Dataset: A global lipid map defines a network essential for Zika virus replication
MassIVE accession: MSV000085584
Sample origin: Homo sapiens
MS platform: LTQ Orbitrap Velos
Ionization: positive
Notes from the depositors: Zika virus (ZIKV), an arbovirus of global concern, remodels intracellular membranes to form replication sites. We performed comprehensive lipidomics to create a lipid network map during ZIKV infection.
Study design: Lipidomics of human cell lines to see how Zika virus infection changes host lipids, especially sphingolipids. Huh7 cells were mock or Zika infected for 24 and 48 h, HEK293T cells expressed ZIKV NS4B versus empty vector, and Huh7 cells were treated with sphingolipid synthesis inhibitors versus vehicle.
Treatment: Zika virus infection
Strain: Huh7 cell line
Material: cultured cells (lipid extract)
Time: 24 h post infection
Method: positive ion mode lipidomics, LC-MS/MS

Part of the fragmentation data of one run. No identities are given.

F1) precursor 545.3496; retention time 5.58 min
296.043 ... 8;
340.150 ... 5;
421.990 ... 7;
433.196 ... 4;
445.175 ... 25;
446.202 ... 9;
458.763 ... 11;
459.866 ... 36;
478.420 ... 100;
479.196 ... 14;
519.258 ... 3;
520.135 ... 11;
527.146 ... 5;
536.870 ... 8

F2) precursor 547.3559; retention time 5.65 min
329.839 ... 14;
349.742 ... 12;
371.296 ... 14;
423.182 ... 12;
446.896 ... 24;
487.140 ... 36;
488.262 ... 24;
489.101 ... 33;
491.404 ... 11;
503.068 ... 10;
517.455 ... 11;
529.448 ... 79;
530.411 ... 100;
539.142 ... 15

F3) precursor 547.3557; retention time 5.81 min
274.158 ... 11;
408.126 ... 24;
446.986 ... 20;
447.920 ... 14;
455.289 ... 11;
475.880 ... 9;
487.298 ... 31;
488.226 ... 21;
489.256 ... 11;
491.295 ... 10;
529.253 ... 38;
530.230 ... 100;
532.360 ... 13;
538.417 ... 33

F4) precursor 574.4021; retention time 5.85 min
221.246 ... 5;
352.029 ... 10;
366.659 ... 11;
378.456 ... 6;
381.322 ... 9;
389.662 ... 8;
395.832 ... 5;
410.875 ... 7;
425.341 ... 5;
487.372 ... 7;
520.532 ... 84;
524.716 ... 100;
556.443 ... 7;
559.437 ... 13

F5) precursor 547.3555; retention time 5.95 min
298.920 ... 13;
408.181 ... 26;
417.178 ... 10;
432.309 ... 11;
474.457 ... 12;
476.766 ... 15;
487.339 ... 97;
488.400 ... 52;
497.418 ... 14;
500.539 ... 16;
528.650 ... 14;
529.486 ... 100;
530.400 ... 76;
538.435 ... 63

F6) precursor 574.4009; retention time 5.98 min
366.756 ... 12;
381.436 ... 10;
389.838 ... 10;
396.108 ... 12;
423.000 ... 9;
431.345 ... 30;
487.330 ... 100;
496.665 ... 9;
503.182 ... 27;
507.591 ... 13;
520.567 ... 45;
524.873 ... 41;
557.506 ... 10;
566.182 ... 12

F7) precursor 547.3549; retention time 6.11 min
221.169 ... 13;
230.169 ... 6;
306.038 ... 8;
307.170 ... 6;
353.417 ... 11;
397.298 ... 11;
432.116 ... 13;
487.325 ... 42;
488.287 ... 100;
518.404 ... 12;
529.397 ... 27;
530.386 ... 49;
538.357 ... 14;
541.090 ... 33

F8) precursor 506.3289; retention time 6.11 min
98.001 ... 4;
108.897 ... 4;
207.039 ... 4;
263.011 ... 4;
264.838 ... 4;
273.023 ... 4;
319.093 ... 5;
375.162 ... 10;
376.175 ... 42;
377.178 ... 84;
431.227 ... 9;
432.238 ... 33;
433.241 ... 100;
489.302 ... 66

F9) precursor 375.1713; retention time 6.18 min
263.047 ... 68;
319.110 ... 100;
375.172 ... 42

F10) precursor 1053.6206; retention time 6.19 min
509.270 ... 72;
567.309 ... 56;
585.361 ... 6;
994.080 ... 5;
995.516 ... 100;
997.526 ... 8;
998.462 ... 3

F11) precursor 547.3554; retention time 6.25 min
208.169 ... 9;
305.848 ... 11;
344.244 ... 8;
404.358 ... 7;
422.183 ... 9;
459.376 ... 9;
474.947 ... 17;
481.883 ... 12;
487.514 ... 100;
488.332 ... 87;
490.655 ... 19;
529.150 ... 32;
530.443 ... 48;
531.319 ... 7

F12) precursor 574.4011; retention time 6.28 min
381.695 ... 6;
406.313 ... 5;
431.260 ... 22;
443.318 ... 7;
467.300 ... 21;
468.302 ... 17;
472.753 ... 9;
476.470 ... 8;
481.190 ... 100;
482.003 ... 30;
487.369 ... 74;
507.392 ... 17;
525.146 ... 7;
565.666 ... 9

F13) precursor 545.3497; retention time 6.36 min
351.091 ... 5;
371.298 ... 28;
385.921 ... 9;
415.047 ... 16;
430.104 ... 8;
447.940 ... 8;
459.154 ... 9;
479.720 ... 6;
482.138 ... 6;
487.406 ... 97;
488.096 ... 23;
491.794 ... 100;
519.363 ... 7;
536.837 ... 33

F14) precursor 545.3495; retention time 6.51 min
184.061 ... 29;
185.084 ... 11;
385.959 ... 12;
400.817 ... 13;
415.407 ... 18;
426.428 ... 17;
487.383 ... 88;
488.045 ... 40;
491.832 ... 100;
518.935 ... 13;
527.314 ... 18;
529.799 ... 12;
536.564 ... 31;
540.862 ... 13

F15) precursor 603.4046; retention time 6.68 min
503.156 ... 24;
503.882 ... 6;
526.552 ... 12;
532.172 ... 100;
545.297 ... 21

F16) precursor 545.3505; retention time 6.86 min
184.060 ... 3;
274.254 ... 3;
350.076 ... 6;
364.654 ... 6;
371.436 ... 3;
386.085 ... 5;
463.167 ... 4;
467.963 ... 100;
468.710 ... 8;
474.322 ... 87;
474.985 ... 3;
486.538 ... 4;
487.282 ... 7;
527.209 ... 8

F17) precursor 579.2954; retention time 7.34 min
128.953 ... 15;
174.030 ... 5;
195.042 ... 7;
204.810 ... 6;
213.052 ... 28;
259.013 ... 49;
297.213 ... 6;
301.143 ... 6;
331.130 ... 49;
377.091 ... 39;
387.193 ... 55;
409.117 ... 97;
433.154 ... 70;
465.179 ... 100

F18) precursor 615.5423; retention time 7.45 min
140.095 ... 4;
364.263 ... 4;
415.265 ... 56;
416.233 ... 72;
460.415 ... 8;
476.423 ... 38;
477.471 ... 3;
502.456 ... 17;
503.439 ... 100;
504.519 ... 7;
557.382 ... 5;
597.778 ... 6;
598.476 ... 21;
615.533 ... 48

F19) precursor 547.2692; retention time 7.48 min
184.219 ... 12;
403.358 ... 12;
404.339 ... 13;
433.205 ... 61;
460.519 ... 11;
465.499 ... 20;
487.355 ... 99;
488.347 ... 40;
489.573 ... 18;
511.587 ... 12;
528.618 ... 12;
529.523 ... 100;
530.444 ... 70;
538.667 ... 36

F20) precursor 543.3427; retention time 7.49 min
308.178 ... 2;
337.258 ... 2;
405.439 ... 3;
428.345 ... 5;
436.727 ... 36;
437.417 ... 3;
458.261 ... 2;
461.268 ... 11;
485.250 ... 20;
487.129 ... 100;
501.186 ... 4;
525.281 ... 4;
534.896 ... 10;
535.611 ... 2

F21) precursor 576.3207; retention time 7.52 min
100.117 ... 5;
102.071 ... 5;
104.107 ... 24;
197.985 ... 5;
198.763 ... 6;
222.901 ... 5;
235.926 ... 6;
309.012 ... 5;
377.088 ... 27;
433.154 ... 100;
442.321 ... 7;
452.705 ... 6;
459.248 ... 59;
518.319 ... 16

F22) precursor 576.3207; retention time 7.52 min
349.251 ... 2;
433.182 ... 100;
489.245 ... 5;
491.190 ... 4;
495.338 ... 3;
516.277 ... 4;
517.504 ... 7;
518.405 ... 52;
520.366 ... 3;
557.463 ... 2;
558.545 ... 3;
559.533 ... 4

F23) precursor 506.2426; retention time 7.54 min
359.181 ... 2;
400.028 ... 3;
419.269 ... 7;
420.867 ... 2;
421.721 ... 3;
425.153 ... 5;
433.212 ... 2;
446.300 ... 4;
447.267 ... 3;
448.252 ... 3;
489.116 ... 100;
498.218 ... 3

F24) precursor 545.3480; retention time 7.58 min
91.916 ... 6;
100.958 ... 6;
128.953 ... 16;
143.946 ... 6;
146.982 ... 80;
199.997 ... 7;
200.913 ... 6;
221.037 ... 6;
339.289 ... 20;
340.292 ... 26;
388.115 ... 6;
485.265 ... 43;
486.267 ... 100;
489.172 ... 9

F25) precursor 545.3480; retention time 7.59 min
147.020 ... 3;
437.720 ... 2;
460.042 ... 5;
460.938 ... 3;
463.271 ... 11;
485.255 ... 83;
486.299 ... 100;
487.277 ... 10;
488.197 ... 2;
489.195 ... 14;
501.294 ... 3;
527.422 ... 11;
528.377 ... 4;
536.223 ... 2

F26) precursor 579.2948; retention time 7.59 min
98.858 ... 4;
104.107 ... 22;
149.101 ... 4;
164.921 ... 7;
195.042 ... 13;
201.138 ... 4;
213.052 ... 65;
220.080 ... 5;
259.013 ... 100;
260.281 ... 4;
388.880 ... 4;
409.114 ... 10;
437.203 ... 9;
465.180 ... 36

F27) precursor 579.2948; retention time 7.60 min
465.174 ... 100;
477.072 ... 3;
497.111 ... 3;
518.441 ... 2;
519.398 ... 11;
521.119 ... 49;
522.032 ... 5;
523.205 ... 80;
535.222 ... 3;
561.309 ... 5

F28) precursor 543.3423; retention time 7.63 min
115.003 ... 3;
385.319 ... 4;
458.286 ... 3;
460.996 ... 3;
474.253 ... 5;
485.273 ... 15;
487.149 ... 100;
499.840 ... 4;
501.417 ... 3;
525.467 ... 5;
526.507 ... 3;
533.864 ... 4;
534.748 ... 17;
535.406 ... 11

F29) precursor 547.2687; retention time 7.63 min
184.087 ... 9;
219.212 ... 4;
341.176 ... 2;
421.231 ... 3;
483.933 ... 3;
489.376 ... 6;
490.575 ... 7;
491.208 ... 100;
528.597 ... 5;
529.359 ... 29;
530.363 ... 15

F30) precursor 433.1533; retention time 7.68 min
215.152 ... 9;
223.129 ... 9;
245.001 ... 11;
271.165 ... 10;
279.102 ... 28;
320.992 ... 30;
326.686 ... 2;
335.146 ... 69;
377.060 ... 100;
378.116 ... 2

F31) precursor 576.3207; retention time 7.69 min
104.107 ... 32;
128.953 ... 47;
155.909 ... 16;
225.904 ... 14;
238.024 ... 15;
258.135 ... 14;
267.723 ... 15;
420.740 ... 16;
428.063 ... 15;
433.148 ... 20;
459.248 ... 100;
498.564 ... 15;
518.322 ... 39;
546.581 ... 17

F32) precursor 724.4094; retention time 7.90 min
226.137 ... 8;
288.108 ... 10;
492.410 ... 7;
583.321 ... 6;
626.312 ... 10;
637.338 ... 100;
651.023 ... 9;
660.368 ... 6;
666.275 ... 11;
668.437 ... 7;
674.504 ... 6;
705.833 ... 6;
706.678 ... 38;
707.537 ... 10

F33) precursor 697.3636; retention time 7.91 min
220.878 ... 5;
232.198 ... 5;
260.184 ... 4;
525.170 ... 5;
526.163 ... 12;
581.234 ... 7;
659.287 ... 100;
660.289 ... 22

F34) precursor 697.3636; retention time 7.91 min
582.251 ... 2;
598.500 ... 2;
611.089 ... 7;
637.301 ... 43;
638.382 ... 18;
641.233 ... 3;
659.277 ... 100;
660.426 ... 26;
667.463 ... 4;
679.670 ... 2;
688.502 ... 5

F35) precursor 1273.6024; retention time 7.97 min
106.094 ... 2;
242.896 ... 2;
337.024 ... 4;
387.052 ... 2;
393.088 ... 8;
525.175 ... 27;
581.241 ... 100;
607.513 ... 2;
617.438 ... 2;
637.305 ... 32;
639.665 ... 2;
656.933 ... 3;
657.730 ... 2;
1265.915 ... 3

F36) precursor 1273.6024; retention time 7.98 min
469.047 ... 4;
525.119 ... 14;
581.178 ... 45;
637.234 ... 100

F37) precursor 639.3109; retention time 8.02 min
337.024 ... 2;
338.026 ... 3;
339.029 ... 2;
393.086 ... 5;
394.090 ... 8;
395.092 ... 6;
471.123 ... 2;
526.184 ... 13;
527.186 ... 29;
582.246 ... 21;
583.249 ... 100;
639.311 ... 17

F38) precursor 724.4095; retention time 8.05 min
548.421 ... 21;
630.255 ... 12;
637.531 ... 100;
667.075 ... 14;
674.928 ... 17;
675.989 ... 23;
680.239 ... 12;
690.483 ... 27;
692.437 ... 16;
693.384 ... 13;
694.628 ... 12;
698.661 ... 13;
706.695 ... 46;
707.515 ... 52

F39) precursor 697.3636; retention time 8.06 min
383.143 ... 8;
582.649 ... 3;
599.450 ... 9;
612.476 ... 4;
614.937 ... 6;
635.459 ... 6;
637.300 ... 57;
638.335 ... 44;
639.317 ... 4;
659.308 ... 100;
660.468 ... 19;
661.239 ... 4;
667.309 ... 7;
680.520 ... 9

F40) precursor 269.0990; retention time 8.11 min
149.172 ... 5;
151.172 ... 2;
155.193 ... 6;
163.180 ... 6;
181.081 ... 2;
187.074 ... 3;
205.246 ... 2;
209.215 ... 5;
223.216 ... 6;
227.027 ... 3;
237.151 ... 5;
241.234 ... 4;
251.265 ... 100;
252.313 ... 20

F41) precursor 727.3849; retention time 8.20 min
313.117 ... 5;
322.321 ... 5;
369.183 ... 33;
384.313 ... 5;
392.095 ... 4;
455.966 ... 5;
480.816 ... 4;
509.431 ... 4;
525.158 ... 11;
557.206 ... 12;
611.329 ... 6;
613.269 ... 79;
669.331 ... 100;
727.387 ... 5

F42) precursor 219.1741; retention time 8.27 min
121.119 ... 33;
123.096 ... 18;
131.002 ... 14;
135.111 ... 20;
137.149 ... 7;
149.124 ... 38;
159.035 ... 12;
160.829 ... 18;
163.057 ... 37;
173.180 ... 14;
175.160 ... 41;
177.124 ... 42;
201.122 ... 54;
203.191 ... 100

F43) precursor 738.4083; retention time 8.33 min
191.143 ... 4;
213.125 ... 15;
548.273 ... 61;
738.408 ... 100

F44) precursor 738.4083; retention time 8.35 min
548.262 ... 100;
549.288 ... 15

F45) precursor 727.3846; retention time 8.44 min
417.261 ... 23;
629.639 ... 20;
641.867 ... 29;
642.953 ... 26;
645.244 ... 72;
646.207 ... 30;
664.768 ... 16;
667.359 ... 28;
668.186 ... 17;
669.343 ... 100;
680.388 ... 15;
683.166 ... 19;
709.305 ... 35;
710.402 ... 25

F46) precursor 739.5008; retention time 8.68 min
170.056 ... 9;
213.125 ... 2;
214.129 ... 1;
219.175 ... 31;
303.166 ... 13;
493.216 ... 1;
521.333 ... 30;
532.276 ... 1;
533.281 ... 3;
548.274 ... 3;
549.276 ... 8;
683.349 ... 3;
721.487 ... 1;
739.497 ... 100

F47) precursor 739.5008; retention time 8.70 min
170.130 ... 3;
203.180 ... 4;
219.135 ... 35;
303.142 ... 17;
521.338 ... 100;
522.336 ... 11;
533.373 ... 6;
548.342 ... 6;
549.290 ... 17;
550.319 ... 4;
683.439 ... 8;
684.400 ... 3;
721.631 ... 6;
739.490 ... 47

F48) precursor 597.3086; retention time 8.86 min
367.059 ... 11;
387.199 ... 18;
455.196 ... 100;
489.463 ... 16;
507.486 ... 13;
512.125 ... 16;
515.165 ... 42;
515.978 ... 17;
537.384 ... 20;
539.051 ... 74;
539.889 ... 14;
553.028 ... 26;
579.161 ... 43;
580.420 ... 13

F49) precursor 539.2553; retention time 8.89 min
131.047 ... 5;
144.050 ... 2;
159.067 ... 47;
175.003 ... 18;
231.091 ... 34;
253.136 ... 15;
286.995 ... 3;
483.217 ... 100

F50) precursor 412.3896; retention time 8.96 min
99.032 ... 14;
128.905 ... 15;
128.953 ... 88;
166.999 ... 17;
189.016 ... 31;
217.209 ... 13;
247.747 ... 12;
268.893 ... 31;
295.195 ... 30;
301.141 ... 100

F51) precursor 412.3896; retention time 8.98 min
301.175 ... 68;
326.989 ... 52;
327.962 ... 19;
330.105 ... 20;
331.024 ... 28;
353.296 ... 98;
354.298 ... 100;
355.201 ... 39;
368.873 ... 21;
371.195 ... 82;
376.292 ... 20;
377.316 ... 28;
394.365 ... 34;
395.358 ... 89

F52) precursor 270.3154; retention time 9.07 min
99.121 ... 100;
128.119 ... 8;
153.064 ... 5;
157.015 ... 11;
169.210 ... 18;
183.024 ... 15;
185.079 ... 11;
211.210 ... 31;
225.254 ... 13;
228.103 ... 28;
238.266 ... 7;
242.286 ... 8;
252.260 ... 63;
253.200 ... 38

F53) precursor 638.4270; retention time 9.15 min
165.031 ... 12;
241.063 ... 6;
297.125 ... 8;
298.128 ... 7;
353.188 ... 62;
354.191 ... 81;
394.091 ... 4;
525.163 ... 4;
525.228 ... 5;
526.166 ... 11;
526.229 ... 20;
581.287 ... 15;
582.215 ... 28;
582.292 ... 100

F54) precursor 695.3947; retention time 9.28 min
353.188 ... 17;
581.279 ... 31;
613.411 ... 3;
637.341 ... 100;
695.395 ... 14

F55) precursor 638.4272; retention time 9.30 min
128.953 ... 2;
165.031 ... 14;
229.097 ... 2;
241.062 ... 5;
297.125 ... 7;
298.127 ... 5;
353.188 ... 51;
354.191 ... 61;
525.222 ... 7;
526.153 ... 2;
526.223 ... 22;
581.283 ... 13;
582.200 ... 6;
582.286 ... 100

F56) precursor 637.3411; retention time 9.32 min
165.031 ... 13;
229.099 ... 3;
241.062 ... 7;
297.125 ... 11;
337.023 ... 2;
353.188 ... 94;
393.086 ... 6;
525.161 ... 7;
525.224 ... 19;
581.208 ... 13;
581.285 ... 84;
637.342 ... 100

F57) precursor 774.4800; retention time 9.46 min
589.576 ... 28;
628.181 ... 27;
688.427 ... 28;
689.359 ... 73;
690.319 ... 31;
692.272 ... 77;
693.236 ... 100;
713.183 ... 63;
714.336 ... 40;
716.241 ... 67;
717.327 ... 68;
730.707 ... 89;
756.351 ... 28;
757.369 ... 94

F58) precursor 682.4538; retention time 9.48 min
366.199 ... 20;
526.153 ... 25;
597.118 ... 100;
601.229 ... 77;
622.491 ... 27;
623.232 ... 24;
624.409 ... 40;
625.373 ... 31;
626.426 ... 35;
627.400 ... 20;
639.203 ... 26;
664.294 ... 34;
665.390 ... 35;
673.300 ... 21

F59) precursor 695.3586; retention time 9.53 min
128.953 ... 7;
318.894 ... 5;
357.144 ... 5;
457.192 ... 4;
460.257 ... 100;
461.260 ... 47;
467.972 ... 4;
481.029 ... 4;
502.267 ... 7;
504.283 ... 20;
505.292 ... 6;
527.864 ... 4;
564.032 ... 4;
659.925 ... 4

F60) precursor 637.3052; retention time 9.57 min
337.007 ... 23;
363.167 ... 5;
393.051 ... 83;
413.031 ... 11;
449.127 ... 7;
469.100 ... 20;
525.197 ... 29;
581.263 ... 100

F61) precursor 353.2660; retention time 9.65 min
230.219 ... 40;
241.235 ... 37;
251.232 ... 23;
262.197 ... 14;
264.891 ... 22;
270.929 ... 43;
279.345 ... 59;
283.252 ... 14;
294.215 ... 100;
295.255 ... 44;
307.318 ... 21;
317.354 ... 34;
321.319 ... 33;
336.318 ... 29

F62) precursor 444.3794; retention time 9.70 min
173.046 ... 41;
174.117 ... 54;
175.104 ... 82;
257.095 ... 14;
343.124 ... 25;
359.363 ... 21;
362.984 ... 45;
384.280 ... 17;
384.987 ... 29;
387.439 ... 18;
398.293 ... 14;
409.309 ... 15;
426.363 ... 100;
427.273 ... 41

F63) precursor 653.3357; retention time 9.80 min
181.026 ... 21;
245.093 ... 3;
267.151 ... 4;
310.282 ... 3;
329.096 ... 4;
353.188 ... 6;
369.182 ... 100;
391.107 ... 4;
409.064 ... 5;
447.169 ... 35;
541.157 ... 15;
597.216 ... 31;
621.312 ... 6;
653.343 ... 28

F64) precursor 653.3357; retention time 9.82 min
369.158 ... 100;
447.150 ... 29;
597.186 ... 31;
621.257 ... 2

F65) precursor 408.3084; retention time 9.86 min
220.246 ... 17;
221.138 ... 93;
222.172 ... 17;
248.254 ... 9;
249.194 ... 39;
250.174 ... 100;
266.148 ... 70;
267.222 ... 3;
294.180 ... 5;
362.298 ... 73;
365.977 ... 3;
390.262 ... 10;
391.365 ... 5;
406.295 ... 18

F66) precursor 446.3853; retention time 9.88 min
128.953 ... 100;
148.003 ... 9;
175.029 ... 41;
176.031 ... 15;
178.859 ... 10;
243.995 ... 12;
270.851 ... 11;
340.880 ... 14;
386.432 ... 11

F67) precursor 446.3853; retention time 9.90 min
309.293 ... 17;
330.227 ... 19;
361.273 ... 34;
364.143 ... 27;
365.027 ... 39;
377.814 ... 15;
386.123 ... 47;
387.142 ... 68;
388.106 ... 48;
389.084 ... 22;
428.257 ... 69;
429.174 ... 81;
430.009 ... 100;
431.091 ... 32

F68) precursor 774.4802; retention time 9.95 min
589.651 ... 37;
689.261 ... 100;
690.183 ... 44;
692.392 ... 32;
693.154 ... 48;
711.506 ... 30;
714.396 ... 56;
715.225 ... 52;
716.454 ... 58;
717.276 ... 25;
730.583 ... 28;
748.941 ... 29;
756.178 ... 35;
757.128 ... 25

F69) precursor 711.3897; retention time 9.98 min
369.256 ... 21;
426.701 ... 6;
446.484 ... 7;
597.630 ... 6;
626.289 ... 15;
627.196 ... 16;
629.224 ... 23;
630.181 ... 8;
651.318 ... 15;
652.717 ... 20;
653.417 ... 100;
681.207 ... 11;
693.650 ... 10;
694.939 ... 6

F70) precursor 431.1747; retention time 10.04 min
161.027 ... 80;
179.025 ... 17;
225.102 ... 38;
243.048 ... 5;
279.175 ... 5;
311.274 ... 76;
312.294 ... 21;
319.030 ... 36;
320.956 ... 15;
335.195 ... 25;
371.161 ... 5;
373.205 ... 7;
375.103 ... 100;
413.199 ... 9

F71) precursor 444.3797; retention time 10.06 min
91.075 ... 3;
128.953 ... 16;
129.914 ... 3;
132.007 ... 15;
156.007 ... 11;
164.919 ... 5;
173.033 ... 100;
174.026 ... 7;
174.039 ... 11;
175.029 ... 24;
311.296 ... 7;
372.669 ... 2;
386.238 ... 9

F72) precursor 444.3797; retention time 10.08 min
172.995 ... 68;
174.074 ... 29;
174.991 ... 100;
311.322 ... 39;
327.004 ... 15;
358.978 ... 22;
362.982 ... 23;
384.168 ... 20;
384.974 ... 38;
386.403 ... 51;
387.299 ... 36;
426.374 ... 35;
427.315 ... 30;
429.128 ... 44

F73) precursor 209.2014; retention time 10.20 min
95.132 ... 4;
99.047 ... 5;
103.132 ... 4;
126.116 ... 7;
126.940 ... 3;
139.123 ... 70;
149.113 ... 97;
150.006 ... 4;
151.119 ... 13;
167.149 ... 31;
182.215 ... 49;
190.160 ... 7;
191.081 ... 100;
192.228 ... 15

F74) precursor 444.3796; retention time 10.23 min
173.061 ... 100;
175.119 ... 66;
177.002 ... 27;
257.255 ... 33;
359.247 ... 56;
359.941 ... 37;
362.069 ... 26;
362.989 ... 29;
384.230 ... 49;
385.088 ... 56;
386.202 ... 83;
387.246 ... 61;
426.391 ... 78;
427.418 ... 77

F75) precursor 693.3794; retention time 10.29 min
504.356 ... 89;
532.052 ... 32;
608.174 ... 83;
609.094 ... 46;
611.196 ... 100;
612.223 ... 58;
628.621 ... 27;
633.486 ... 39;
635.184 ... 83;
636.126 ... 27;
649.967 ... 36;
674.620 ... 40;
675.562 ... 48;
676.570 ... 95

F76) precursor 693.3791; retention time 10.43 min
348.964 ... 22;
393.455 ... 22;
454.975 ... 22;
560.766 ... 28;
595.547 ... 28;
608.111 ... 52;
609.134 ... 46;
611.196 ... 100;
612.242 ... 53;
635.298 ... 70;
658.066 ... 30;
674.447 ... 79;
675.387 ... 99;
676.435 ... 65

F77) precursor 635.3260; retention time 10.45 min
241.256 ... 10;
271.188 ... 8;
279.142 ... 3;
467.128 ... 3;
523.239 ... 19;
549.957 ... 3;
550.900 ... 3;
553.194 ... 4;
575.327 ... 4;
577.213 ... 3;
579.263 ... 100;
591.083 ... 3;
618.344 ... 12;
626.768 ... 4

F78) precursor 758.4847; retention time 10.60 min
184.102 ... 53;
281.016 ... 88;
429.069 ... 60;
503.211 ... 56;
673.195 ... 38;
676.070 ... 100;
677.334 ... 44;
678.824 ... 49;
698.367 ... 42;
700.098 ... 44;
702.472 ... 55;
715.866 ... 35;
723.614 ... 33;
740.413 ... 42

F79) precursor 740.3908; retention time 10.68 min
309.330 ... 25;
459.213 ... 8;
548.392 ... 11;
549.325 ... 38;
550.317 ... 100;
654.611 ... 7;
655.433 ... 11;
656.272 ... 8;
658.244 ... 13;
659.194 ... 13;
681.813 ... 13;
701.443 ... 8;
723.497 ... 42;
730.718 ... 9

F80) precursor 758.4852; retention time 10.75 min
184.036 ... 39;
219.114 ... 38;
281.065 ... 42;
299.160 ... 29;
503.073 ... 47;
540.352 ... 44;
673.190 ... 62;
674.194 ... 46;
676.252 ... 27;
677.074 ... 100;
699.448 ... 27;
700.626 ... 28;
740.426 ... 28;
741.521 ... 51

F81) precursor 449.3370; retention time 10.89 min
128.965 ... 29;
285.173 ... 24;
290.134 ... 23;
291.194 ... 40;
364.033 ... 49;
364.991 ... 58;
367.017 ... 48;
389.036 ... 59;
390.029 ... 43;
391.247 ... 78;
393.298 ... 26;
409.035 ... 28;
431.359 ... 100;
432.315 ... 36

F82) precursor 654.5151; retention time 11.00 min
311.283 ... 35;
383.309 ... 2;
569.315 ... 6;
570.053 ... 4;
571.964 ... 3;
573.129 ... 5;
598.362 ... 2;
599.322 ... 7;
619.256 ... 2;
636.519 ... 19;
637.566 ... 100;
654.510 ... 8

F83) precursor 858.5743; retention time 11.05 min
219.120 ... 42;
308.171 ... 42;
364.055 ... 100;
551.113 ... 25;
582.243 ... 98;
673.497 ... 55;
742.845 ... 26;
771.568 ... 59;
773.905 ... 35;
776.206 ... 44;
795.842 ... 29;
799.529 ... 31;
814.330 ... 26;
840.494 ... 70

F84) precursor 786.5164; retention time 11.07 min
481.322 ... 20;
568.530 ... 16;
601.680 ... 22;
701.300 ... 44;
702.440 ... 24;
704.422 ... 22;
705.536 ... 100;
726.783 ... 41;
727.870 ... 24;
728.665 ... 28;
729.618 ... 28;
742.336 ... 30;
768.598 ... 26;
769.539 ... 31

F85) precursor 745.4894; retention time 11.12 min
98.030 ... 5;
128.953 ... 15;
129.137 ... 5;
163.112 ... 12;
184.074 ... 50;
185.075 ... 5;
219.174 ... 100;
255.960 ... 4;
334.354 ... 5;
357.148 ... 19;
539.287 ... 5;
552.120 ... 4;
590.886 ... 5;
634.982 ... 5

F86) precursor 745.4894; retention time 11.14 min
184.022 ... 3;
203.025 ... 6;
219.087 ... 100;
439.171 ... 4;
560.250 ... 3;
660.390 ... 7;
661.258 ... 5;
663.140 ... 13;
672.347 ... 14;
685.349 ... 3;
687.502 ... 9;
726.753 ... 3;
727.656 ... 9;
728.369 ... 32

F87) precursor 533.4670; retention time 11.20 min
144.944 ... 31;
226.981 ... 20;
291.924 ... 15;
448.106 ... 84;
448.959 ... 23;
473.400 ... 37;
475.218 ... 75;
476.162 ... 17;
487.454 ... 15;
489.202 ... 35;
491.170 ... 35;
515.385 ... 100;
516.374 ... 34;
524.871 ... 70

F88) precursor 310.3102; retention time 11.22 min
109.102 ... 7;
114.126 ... 28;
128.165 ... 44;
135.156 ... 10;
142.170 ... 48;
156.190 ... 48;
184.123 ... 36;
198.215 ... 35;
226.267 ... 54;
247.220 ... 100;
254.296 ... 71;
265.210 ... 36;
292.299 ... 27;
293.258 ... 26

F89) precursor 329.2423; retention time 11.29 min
145.159 ... 14;
175.042 ... 25;
177.088 ... 13;
187.189 ... 35;
245.276 ... 20;
251.012 ... 62;
253.058 ... 98;
269.239 ... 41;
270.064 ... 22;
271.150 ... 14;
273.238 ... 26;
285.979 ... 17;
311.338 ... 100;
312.270 ... 15

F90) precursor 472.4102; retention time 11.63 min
357.044 ... 18;
361.107 ... 39;
367.364 ... 17;
386.999 ... 73;
387.912 ... 37;
389.970 ... 21;
391.063 ... 35;
412.347 ... 31;
414.296 ... 75;
415.207 ... 40;
416.155 ... 29;
417.298 ... 100;
454.301 ... 62;
455.363 ... 51

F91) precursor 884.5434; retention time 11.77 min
227.206 ... 35;
286.994 ... 39;
621.493 ... 100;
797.579 ... 21;
799.388 ... 30;
801.654 ... 25;
803.707 ... 22;
810.621 ... 29;
824.414 ... 31;
840.224 ... 25;
841.119 ... 26;
855.222 ... 26;
866.879 ... 31;
884.551 ... 78
